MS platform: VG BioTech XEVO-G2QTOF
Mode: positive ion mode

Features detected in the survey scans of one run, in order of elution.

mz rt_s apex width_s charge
157.049 149 3.7e2 2 -
158.002 149 7.6e2 10 -
202.949 150 3.5e2 1 -
186.952 150 3.8e2 1 -
186.956 150 6.1e2 4 -
182.985 150 3.9e2 1 -
235.144 151 3.5e2 1 -
169.973 151 3.3e2 1 -
195.063 152 6.3e2 1 -
128.950 152 5.3e2 10 -
110.019 153 4.6e2 1 -
137.059 153 4.4e2 2 -
213.076 153 4.8e2 1 -
182.984 153 3.4e2 2 -
195.065 154 6.8e2 2 -
153.054 154 9.3e2 3 1
202.951 154 3.2e2 2 -
139.039 154 7.3e2 2 1
335.111 154 5.3e2 1 -
135.099 154 3.4e2 1 -
169.977 154 4.2e2 4 -
207.046 154 3.7e2 1 -
281.100 155 3.3e2 1 -
342.212 155 7.2e2 2 -
135.101 155 3.3e2 1 -
335.110 155 4.4e2 1 -
168.067 155 3.6e2 1 -
335.106 156 4.8e2 1 -
130.966 156 7.2e2 4 -
499.146 156 4.1e2 2 -
182.982 156 3.4e2 4 -
171.993 158 3.3e2 3 -
708.180 158 3.5e2 1 -
141.957 158 4.3e2 3 -
193.071 158 3.2e2 4 -
224.129 159 4.2e2 1 -
691.199 159 3.8e2 0 -
519.145 159 3.6e2 1 -
725.210 159 3.9e2 1 -
706.163 159 6.3e2 1 -
737.161 159 3.5e2 2 -
747.164 159 5.5e2 1 -
762.105 159 4.8e2 2 1
745.144 159 3.5e2 3 -
137.059 160 8.8e2 3 -
501.138 160 3.4e2 1 -
142.085 160 9.1e2 2 -
1416.377 160 6.0e2 2 -
804.155 160 5.7e2 1 1
1416.401 160 4.6e2 2 -
659.160 160 3.7e2 1 -
1089.770 160 3.6e2 1 -
727.215 160 3.2e2 1 -
1418.386 160 8.3e2 2 -
763.121 160 4.2e2 1 -
141.959 160 3.7e2 1 -
804.121 160 3.4e2 1 -
736.656 160 7.1e2 1 -
1089.738 160 3.8e2 1 -
1415.355 160 7.2e2 1 -
1415.409 160 5.0e2 1 -
469.115 160 4.4e2 1 -
1416.878 160 3.3e2 1 -
164.042 160 6.0e2 3 -
142.086 160 9.4e2 3 1
804.149 160 6.0e2 2 -
804.140 161 6.6e2 3 -
747.153 161 4.9e2 3 -
323.054 161 7.5e2 3 -
724.214 161 5.9e2 2 -
723.179 161 5.2e2 6 -
1415.337 161 3.6e2 1 1
1443.335 161 3.4e2 2 -
500.127 161 5.4e2 1 -
734.649 161 4.7e2 2 2
1089.749 161 4.7e2 1 -
1418.365 161 3.7e2 0 -
223.133 161 6.1e2 2 -
762.117 161 4.3e2 3 -
1415.380 161 4.6e2 1 -
735.640 161 3.7e2 1 -
745.134 161 3.6e2 0 -
111.020 161 3.3e2 1 -
1417.366 161 6.4e2 1 -
706.158 162 5.0e2 1 -
726.213 162 4.4e2 1 -
518.143 162 5.8e2 1 -
183.065 162 4.8e2 3 -
449.196 162 4.7e2 1 -
808.123 162 5.1e2 1 -
147.043 162 5.8e2 2 -
165.053 163 6.8e2 1 1
1417.400 163 3.9e2 1 -
449.199 163 3.6e2 2 -
147.046 163 5.4e2 1 -
169.049 163 7.8e2 2 1
762.095 163 4.2e2 1 -
747.172 164 6.4e2 1 -
165.056 164 4.0e2 1 -
307.173 164 7.3e2 1 -
706.185 164 3.4e2 1 -
718.117 164 4.6e2 1 1
447.124 164 4.2e2 1 -
724.199 164 3.5e2 1 -
139.040 164 3.4e2 0 -
808.104 164 8.2e2 1 -
735.652 164 5.2e2 4 -
1116.210 164 3.5e2 2 -
518.142 165 8.9e2 1 -
1090.774 165 3.3e2 1 -
499.151 165 3.8e2 2 -
693.192 165 3.5e2 2 -
809.120 165 5.1e2 1 -
748.161 165 3.8e2 2 -
1417.397 165 6.3e2 1 1
735.157 165 3.6e2 2 -
499.116 165 3.3e2 1 -
1090.748 165 3.3e2 1 1
356.111 165 4.7e2 2 -
803.127 165 8.3e2 1 -
711.189 165 7.4e2 1 -
110.020 165 5.4e2 7 -
382.061 165 3.6e2 3 -
762.610 165 3.3e2 2 -
139.038 165 3.3e2 2 -
499.136 165 7.3e2 1 -
718.123 165 4.7e2 1 -
660.160 165 4.6e2 1 -
913.213 165 3.4e2 1 2
716.104 165 3.9e2 1 -
1470.318 165 3.9e2 2 -
559.105 165 3.6e2 1 -
157.049 165 3.2e2 3 -
447.115 166 7.4e2 1 -
763.112 166 5.2e2 2 1
1116.207 166 5.1e2 1 -
1471.293 166 3.5e2 1 -
736.158 166 9.3e2 3 2
747.154 166 8.8e2 3 -
708.197 166 7.0e2 1 -
661.174 166 5.6e2 2 -
1090.244 166 3.7e2 1 -
726.210 166 9.3e2 2 -
727.215 166 8.4e2 3 -
661.157 166 3.4e2 1 -
807.121 166 3.3e2 0 -
158.003 166 5.8e2 2 -
693.195 166 4.8e2 1 -
1417.368 166 4.6e2 2 -
175.060 166 4.3e2 2 -
747.131 166 4.2e2 1 -
727.230 166 6.8e2 1 -
403.580 166 3.5e2 2 2
718.109 166 3.7e2 2 -
402.575 166 8.9e2 5 2
735.660 166 4.8e2 1 -
747.178 166 3.9e2 1 -
804.128 166 5.0e2 1 -
748.152 166 3.3e2 1 -
809.122 166 5.7e2 2 -
1116.196 167 3.6e2 1 -
447.111 167 6.4e2 1 -
762.098 167 7.1e2 2 -
706.171 167 4.0e2 1 -
186.957 167 3.7e2 2 -
659.163 167 3.4e2 4 -
762.129 167 4.0e2 0 -
356.102 167 3.8e2 2 -
726.221 167 5.8e2 1 -
487.114 167 4.4e2 1 -
164.042 168 4.6e2 2 -
808.129 168 4.4e2 1 -
351.144 168 3.4e2 2 -
159.091 168 4.2e2 1 -
345.134 168 3.8e2 1 -
726.204 168 3.7e2 1 -
327.117 168 3.4e2 1 -
721.251 168 4.9e2 1 -
911.281 168 4.9e2 0 -
658.155 168 4.3e2 2 -
914.287 168 7.3e2 2 -
762.116 168 3.8e2 1 -
141.958 168 5.2e2 1 -
518.152 168 3.5e2 0 -
518.124 168 3.5e2 1 -
413.143 169 6.3e2 1 -
146.061 169 3.4e2 1 -
337.085 169 3.2e2 1 -
726.234 169 6.1e2 3 -
146.059 169 5.7e2 2 -
706.181 169 4.0e2 1 -
295.057 169 7.0e2 2 -
337.094 169 4.6e2 1 -
406.210 169 4.6e2 1 -
137.060 169 4.1e2 1 -
706.165 169 3.7e2 1 -
914.312 169 3.5e2 1 -
705.172 169 9.0e2 2 -
182.983 169 5.5e2 1 -
762.110 170 3.6e2 3 -
